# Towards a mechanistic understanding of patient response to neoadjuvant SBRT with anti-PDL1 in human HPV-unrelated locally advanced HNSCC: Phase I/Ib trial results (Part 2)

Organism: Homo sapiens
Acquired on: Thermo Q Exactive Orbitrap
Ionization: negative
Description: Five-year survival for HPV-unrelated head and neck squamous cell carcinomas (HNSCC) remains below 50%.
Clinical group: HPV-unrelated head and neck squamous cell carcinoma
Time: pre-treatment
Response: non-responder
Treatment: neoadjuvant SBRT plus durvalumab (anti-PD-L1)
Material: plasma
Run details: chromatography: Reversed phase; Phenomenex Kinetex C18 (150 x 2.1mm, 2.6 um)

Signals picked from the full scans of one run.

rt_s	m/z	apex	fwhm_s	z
104	335.649	7.7e4	1	-
104	242.943	6.5e4	3	-
104	345.155	5.7e4	1	-
104	171.047	4.9e4	2	-
104	166.923	4.7e4	3	-
104	79.955	4.0e4	1	-
104	242.139	3.8e4	2	-
104	215.009	3.2e4	10	-
104	180.899	3.2e4	3	-
104	112.039	2.4e4	21	-
104	244.931	2.3e4	27	-
104	73.028	2.0e4	17	-
104	99.007	2.0e4	19	-
104	244.155	1.7e4	3	-
104	183.066	1.5e4	2	-
104	138.018	1.3e4	10	-
105	143.070	1.9e5	2	-
105	178.066	1.8e5	2	-
105	262.620	1.7e5	1	2
105	153.018	1.7e5	1	-
105	146.922	1.6e5	3	-
105	310.658	1.6e5	1	2
105	326.644	1.4e5	1	2
105	193.926	1.4e5	3	-
105	190.948	1.4e5	2	-
105	319.663	1.4e5	1	-
105	204.943	1.2e5	3	-
105	539.250	1.2e5	1	-
105	192.928	1.1e5	3	-
105	204.066	1.1e5	2	-
105	674.322	1.1e5	1	-
105	302.661	1.0e5	1	2
105	160.953	9.5e4	3	-
105	186.113	8.7e4	2	-
105	301.652	8.3e4	1	-
105	185.081	6.6e4	3	-
105	102.947	6.4e4	3	-
105	148.918	6.1e4	3	-
105	130.982	6.1e4	3	-
105	349.167	5.3e4	1	-
